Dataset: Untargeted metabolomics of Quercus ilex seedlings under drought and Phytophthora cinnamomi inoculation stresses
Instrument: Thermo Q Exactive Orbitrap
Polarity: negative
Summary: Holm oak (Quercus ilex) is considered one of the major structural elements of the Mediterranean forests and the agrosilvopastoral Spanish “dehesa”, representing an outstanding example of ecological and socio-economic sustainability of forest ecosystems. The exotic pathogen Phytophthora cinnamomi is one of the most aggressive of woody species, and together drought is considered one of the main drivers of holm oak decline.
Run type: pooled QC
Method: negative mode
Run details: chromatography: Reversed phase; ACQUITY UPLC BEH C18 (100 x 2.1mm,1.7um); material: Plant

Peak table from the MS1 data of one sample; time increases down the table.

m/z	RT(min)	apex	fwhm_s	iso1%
549.172	5.24	1.1e6	3	-
207.931	5.24	9.9e5	143	-
371.134	5.24	9.1e5	4	-
355.046	5.24	6.8e5	3	-
527.138	5.24	5.7e5	7	-
479.213	5.24	5.4e5	3	-
455.039	5.24	5.0e5	4	-
387.129	5.24	4.8e5	3	-
425.049	5.24	4.6e5	3	-
507.113	5.24	4.5e5	4	-
441.161	5.25	2.8e6	4	22
271.116	5.25	1.5e6	3	-
119.050	5.25	1.2e6	4	-
231.027	5.25	1.2e6	3	-
511.240	5.25	1.1e6	8	25
477.104	5.25	1.1e6	3	-
391.103	5.25	8.2e5	7	-
505.096	5.25	7.8e5	4	-
301.106	5.25	7.1e5	3	-
617.113	5.25	6.2e5	4	-
282.999	5.25	6.1e5	3	-
719.222	5.25	5.5e5	3	-
359.134	5.25	5.3e5	6	-
361.140	5.26	1.4e6	3	-
447.151	5.26	1.1e6	3	-
495.151	5.26	1.0e6	5	-
170.985	5.26	6.7e5	3	-
497.145	5.26	6.3e5	3	-
475.133	5.26	6.1e5	3	-
327.108	5.26	6.0e5	3	-
879.214	5.26	4.4e5	3	-
100.934	5.28	4.6e6	20	-
415.125	5.28	4.3e6	4	20
393.156	5.28	2.8e6	5	22
273.098	5.28	1.3e6	7	13
305.160	5.28	1.0e6	4	-
601.213	5.28	9.8e5	4	26
269.101	5.28	9.7e5	3	-
465.176	5.28	9.4e5	3	-
309.075	5.28	8.8e5	5	-
585.219	5.28	7.6e5	6	24
579.193	5.28	7.3e5	2	-
241.892	5.28	7.1e5	23	-
115.003	5.28	6.0e5	11	-
299.090	5.28	5.8e5	3	-
371.075	5.28	5.3e5	7	-
449.109	5.29	1.5e6	3	25
387.060	5.29	1.2e6	4	-
289.083	5.29	1.1e6	4	-
561.140	5.29	6.5e5	3	28
723.171	5.29	6.2e5	3	36
363.166	5.29	6.1e5	8	-
459.150	5.29	4.9e5	7	-
495.188	5.29	4.5e5	3	-
539.234	5.29	4.4e5	3	-
481.135	5.30	1.4e6	3	-
605.185	5.30	1.3e6	3	-
589.169	5.30	1.2e6	2	-
547.070	5.30	1.0e6	5	24
138.020	5.30	9.6e5	4	-
469.052	5.30	8.9e5	2	-
491.193	5.30	8.5e5	3	-
577.060	5.30	8.1e5	3	25
547.157	5.30	7.7e5	3	-
559.180	5.30	7.5e5	4	-
593.076	5.30	5.7e5	4	-
398.088	5.30	4.4e5	2	-
521.178	5.32	3.6e6	5	29
387.166	5.32	3.0e6	3	20
423.179	5.32	1.9e6	3	-
407.135	5.32	9.0e5	3	-
193.050	5.32	6.7e5	4	-
575.117	5.32	6.5e5	3	-
545.127	5.32	5.5e5	3	-
513.117	5.32	5.3e5	3	-
315.072	5.33	7.5e5	3	-
511.145	5.33	7.3e5	3	-
379.198	5.33	4.7e5	3	-
499.180	5.35	4.3e6	8	20
321.111	5.35	3.5e6	4	-
78.959	5.35	2.9e6	10	-
401.181	5.35	1.9e6	3	-
409.135	5.35	1.6e6	3	-
414.062	5.35	1.4e6	4	-
507.208	5.35	1.3e6	5	-
521.202	5.35	1.2e6	3	-
211.061	5.35	7.4e5	3	-
579.192	5.35	7.4e5	3	-
497.203	5.35	6.8e5	3	-
513.138	5.35	5.8e5	4	-
635.197	5.35	5.4e5	3	-
517.192	5.35	4.5e5	6	-
284.916	5.35	4.4e5	19	-
461.166	5.36	4.5e6	4	24
377.181	5.36	4.4e6	6	17
551.212	5.36	2.4e6	3	29
553.175	5.36	2.1e6	4	22
261.108	5.36	1.7e6	4	-
537.159	5.36	1.6e6	4	25
529.153	5.36	9.4e5	3	-
421.163	5.36	8.3e5	5	25
475.159	5.36	7.7e5	3	-
433.172	5.36	7.0e5	4	-
91.460	5.36	5.7e5	9	-
463.255	5.36	5.5e5	4	-
415.160	5.36	5.4e5	3	-
309.119	5.36	4.7e5	3	-
451.138	5.36	4.6e5	3	-
78.959	5.37	2.3e6	6	-
235.022	5.37	1.5e6	3	-
449.109	5.37	1.2e6	5	-
879.214	5.37	7.9e5	3	-
123.045	5.37	7.9e5	4	-
627.229	5.37	5.1e5	6	-
641.136	5.39	1.9e6	3	34
555.208	5.39	1.0e6	5	-
403.161	5.39	9.4e5	4	-
673.216	5.39	4.7e5	3	-
115.040	5.40	4.9e6	3	-
129.056	5.40	2.0e6	4	-
309.036	5.40	1.8e6	3	-
287.054	5.40	1.7e6	3	-
493.193	5.40	1.6e6	5	25
435.224	5.40	1.5e6	4	-
325.051	5.40	1.4e6	3	-
427.182	5.40	1.4e6	4	22
261.134	5.40	1.1e6	6	-
435.166	5.40	8.4e5	4	-
401.144	5.40	6.1e5	4	-
457.112	5.40	5.7e5	3	-
319.034	5.40	5.6e5	3	-
621.143	5.41	4.5e6	4	30
433.114	5.41	4.5e6	4	21
505.193	5.41	4.1e6	3	22
373.054	5.41	3.2e6	3	15
377.124	5.41	2.0e6	5	19
453.101	5.41	1.9e6	3	19
413.145	5.41	1.5e6	7	-
483.091	5.41	1.3e6	3	-
227.129	5.41	9.4e5	3	-
435.130	5.41	8.6e5	4	-
539.214	5.41	7.5e5	3	-
389.124	5.41	6.8e5	4	-
605.127	5.41	5.8e5	3	-
543.127	5.41	5.7e5	3	-
575.138	5.41	5.5e5	3	-
305.114	5.43	2.5e6	3	14
421.114	5.43	2.2e6	5	22
467.167	5.43	1.1e6	3	-
675.208	5.43	6.3e5	3	-
503.119	5.43	5.3e5	7	-
535.107	5.44	3.1e6	3	26
649.190	5.44	2.3e6	5	-
619.201	5.44	2.0e6	4	-
645.240	5.44	1.6e6	4	31
423.178	5.44	8.8e5	3	-
587.190	5.44	8.3e5	5	-
271.116	5.44	7.3e5	3	-
455.177	5.44	6.9e5	4	-
467.119	5.44	6.8e5	5	-
547.157	5.44	6.6e5	3	-
579.227	5.44	5.4e5	3	-
423.151	5.44	4.4e5	5	-
549.173	5.45	4.5e6	3	-
483.162	5.45	1.9e6	4	23
507.169	5.45	1.7e6	2	18
491.154	5.45	7.7e5	4	-
444.093	5.45	5.7e5	3	-
633.216	5.47	3.5e6	3	32
399.129	5.47	2.8e6	4	20
713.076	5.47	2.8e6	3	23
637.081	5.47	2.5e6	4	30
663.206	5.47	2.5e6	3	30
679.221	5.47	2.4e6	3	31
567.208	5.47	2.2e6	3	27
613.083	5.47	2.2e6	4	33
651.076	5.47	1.4e6	3	30
479.156	5.47	1.3e6	4	-
587.140	5.47	1.1e6	3	-
601.206	5.47	9.7e5	3	-
521.203	5.47	9.3e5	3	-
683.086	5.47	8.2e5	7	40
415.088	5.47	8.0e5	3	-
505.156	5.47	7.3e5	3	-
577.211	5.48	2.9e6	4	24
201.113	5.48	1.3e6	5	-
345.134	5.48	1.2e6	3	-
561.196	5.48	6.4e5	4	-
499.202	5.48	5.8e5	4	-
679.262	5.48	5.3e5	6	-
625.141	5.48	5.0e5	3	-
451.103	5.50	3.2e6	3	25
443.153	5.50	3.1e6	3	21
398.088	5.50	1.3e6	3	30
603.229	5.50	1.3e6	3	-
200.129	5.50	9.9e5	3	-
565.096	5.50	8.3e5	4	30
489.125	5.50	7.0e5	3	-
427.137	5.50	6.2e5	5	-
463.217	5.50	5.2e5	4	-
137.024	5.51	2.8e6	3	7
195.066	5.51	1.9e6	3	-
523.182	5.51	7.0e5	6	39
166.994	5.51	6.3e5	8	-
397.171	5.51	5.4e5	5	-
531.170	5.51	4.9e5	4	-
609.147	5.51	4.6e5	3	-
463.182	5.52	5.0e6	3	22
273.077	5.52	3.6e6	3	14
387.070	5.52	3.0e6	3	-
487.146	5.52	1.8e6	4	24
511.240	5.52	1.8e6	5	27
451.125	5.52	1.4e6	5	24
359.125	5.52	1.3e6	2	-
319.082	5.52	1.1e6	3	-
317.124	5.52	1.1e6	3	-
591.190	5.52	1.0e6	7	-
481.135	5.52	1.0e6	6	25
449.203	5.52	7.1e5	5	-
241.108	5.52	6.0e5	3	-
154.974	5.52	5.5e5	7	-
197.963	5.52	4.4e5	8	-
152.978	5.52	4.4e5	7	-
449.073	5.54	4.8e6	3	22
477.067	5.54	4.7e6	3	26
441.083	5.54	2.7e6	3	23
495.187	5.54	2.0e6	3	-
112.982	5.54	2.0e6	11	-
265.075	5.54	1.4e6	4	-
363.015	5.54	1.2e6	2	-
555.075	5.54	1.0e6	2	-
199.097	5.54	9.5e5	3	-
477.104	5.54	6.7e5	6	-
521.164	5.54	6.5e5	3	-
555.169	5.54	6.2e5	2	-
723.171	5.54	5.8e5	3	-
379.197	5.55	3.5e6	3	18
247.064	5.55	2.2e6	3	-
249.023	5.55	1.7e6	3	-
487.182	5.55	1.6e6	3	27
660.209	5.55	1.3e6	3	-
509.166	5.55	1.1e6	3	-
360.138	5.55	9.8e5	3	-
450.140	5.55	7.2e5	3	-
427.122	5.55	6.1e5	3	-
481.099	5.55	5.0e5	3	-
447.057	5.55	4.8e5	5	-
501.029	5.56	3.0e6	5	20
431.025	5.56	1.9e6	2	-
449.036	5.56	1.5e6	4	-
261.134	5.56	1.2e6	3	-
627.229	5.56	1.1e6	3	-
481.062	5.56	9.3e5	4	-
463.052	5.56	9.3e5	6	-
589.191	5.56	8.6e5	4	21
532.966	5.56	7.8e5	3	-
495.078	5.56	5.8e5	3	-
132.923	5.56	5.6e5	4	-
194.906	5.56	5.2e5	5	-
553.000	5.56	5.1e5	6	-
491.213	5.56	5.0e5	8	-
173.082	5.58	2.4e6	3	-
843.287	5.58	1.3e6	3	51
403.161	5.58	1.0e6	6	20
605.206	5.58	1.0e6	8	33
569.264	5.58	8.5e5	3	-
134.895	5.58	8.4e5	6	-
541.208	5.58	8.3e5	4	-
112.819	5.58	6.1e5	24	-
427.161	5.58	5.4e5	5	-
555.229	5.58	5.4e5	4	-
126.905	5.58	5.1e5	67	-
113.153	5.58	4.5e5	9	-
443.132	5.59	4.2e6	3	17
431.192	5.59	3.8e6	4	20
617.133	5.59	3.5e6	3	22
381.132	5.59	2.8e6	4	17
537.198	5.59	2.4e6	3	24
487.306	5.59	1.9e6	3	32
183.102	5.59	1.3e6	4	-
583.280	5.59	1.2e6	3	38
565.322	5.59	1.1e6	3	-
514.324	5.59	9.2e5	3	-
175.097	5.59	8.7e5	3	-
408.151	5.59	8.3e5	3	-
499.180	5.59	7.7e5	4	-
515.174	5.59	7.0e5	5	-
571.128	5.59	6.0e5	3	-
577.963	5.59	5.2e5	5	-
601.117	5.59	5.1e5	3	-
511.120	5.59	5.1e5	2	-
555.208	5.59	4.6e5	4	-
541.135	5.61	3.6e6	3	29
226.978	5.61	3.5e6	101	-
593.206	5.61	3.4e6	7	21
577.190	5.61	2.2e6	7	21
463.086	5.61	2.0e6	4	-
505.193	5.61	9.0e5	4	27
447.187	5.61	6.3e5	8	-
582.424	5.61	6.3e5	3	-
477.198	5.62	2.4e6	5	24
559.218	5.62	1.3e6	8	31
367.153	5.62	8.5e5	4	-
417.177	5.62	4.3e5	3	-
581.224	5.63	3.4e6	10	32
485.188	5.63	2.7e6	3	18
565.229	5.63	2.2e6	3	28
611.234	5.63	1.8e6	3	31
563.195	5.63	1.3e6	6	25
553.174	5.63	6.5e5	4	-
211.025	5.63	4.4e5	3	-
551.213	5.65	4.6e6	3	31
507.169	5.65	3.4e6	4	20
471.187	5.65	2.8e6	3	26
307.140	5.65	2.4e6	5	12
393.177	5.65	2.3e6	3	-
491.154	5.65	1.6e6	4	22
505.208	5.65	1.6e6	3	-
539.175	5.65	1.6e6	3	31
435.130	5.65	1.0e6	3	-
429.153	5.65	9.5e5	6	-
547.180	5.65	6.9e5	6	-
463.255	5.65	5.2e5	3	-
417.140	5.65	5.1e5	4	-
259.110	5.66	2.4e6	3	-
377.161	5.66	2.2e6	3	22
368.056	5.66	1.6e6	3	-
441.199	5.66	1.5e6	3	19
179.108	5.66	1.4e6	3	-
337.127	5.66	1.2e6	3	-
261.108	5.66	8.1e5	3	-
515.191	5.66	7.4e5	7	-
607.260	5.66	5.8e5	3	-
423.166	5.67	3.1e6	4	25
523.182	5.67	1.8e6	4	32
522.170	5.67	1.3e6	3	-
621.159	5.67	8.4e5	4	-
599.198	5.67	8.0e5	3	-
603.206	5.67	7.4e5	3	-
539.235	5.69	2.3e6	5	24
489.161	5.69	2.1e6	4	23
551.234	5.69	9.2e5	8	32
637.175	5.69	9.0e5	4	25
136.991	5.69	7.8e5	3	-
879.214	5.69	6.3e5	4	54
489.125	5.69	6.3e5	3	-
575.215	5.69	4.9e5	2	-
591.169	5.69	4.8e5	4	-
375.166	5.70	3.8e6	3	19
551.177	5.70	3.7e6	4	31
451.103	5.70	3.3e6	3	25
503.211	5.70	1.6e6	4	-
475.182	5.70	1.2e6	4	30
399.129	5.70	1.1e6	4	-
443.154	5.70	8.9e5	5	-
565.096	5.70	7.7e5	3	-
154.974	5.70	7.4e5	11	-
665.170	5.70	5.5e5	4	-
431.156	5.70	4.6e5	3	-
513.122	5.70	4.6e5	3	-
567.208	5.72	3.9e6	4	34
597.219	5.72	2.9e6	4	33
161.045	5.72	2.4e6	403	-
171.066	5.72	1.9e6	4	-
501.161	5.72	1.6e6	4	23
467.117	5.72	1.1e6	3	-
499.180	5.72	1.0e6	3	22
166.994	5.72	1.0e6	11	-
521.202	5.72	9.7e5	3	-
355.103	5.72	9.4e5	3	-
152.978	5.72	5.1e5	10	-
431.059	5.73	3.8e6	4	-
619.201	5.73	2.9e6	6	31
555.224	5.73	2.6e6	5	36
603.185	5.73	1.3e6	3	-
477.067	5.73	1.2e6	4	23
575.196	5.73	1.1e6	3	-
509.163	5.73	1.1e6	3	-
433.171	5.73	1.0e6	7	19
447.090	5.73	8.8e5	5	-
539.153	5.73	7.6e5	3	-
519.187	5.73	6.3e5	3	-
541.184	5.73	6.0e5	3	-
227.129	5.73	5.9e5	4	-
573.197	5.73	5.8e5	5	-
473.128	5.73	5.5e5	3	-
317.066	5.74	2.7e6	4	-
361.093	5.74	1.7e6	3	-
393.156	5.74	1.4e6	3	-
525.197	5.74	1.1e6	3	-
403.161	5.74	9.8e5	5	-
635.159	5.74	9.4e5	3	39
461.165	5.74	9.1e5	5	21
465.198	5.74	6.6e5	4	-
161.061	5.74	6.3e5	3	-
165.092	5.74	5.9e5	3	-
597.161	5.74	4.8e5	5	-
573.234	5.76	2.3e6	6	34
393.177	5.76	2.2e6	5	20
619.239	5.76	8.5e5	7	45
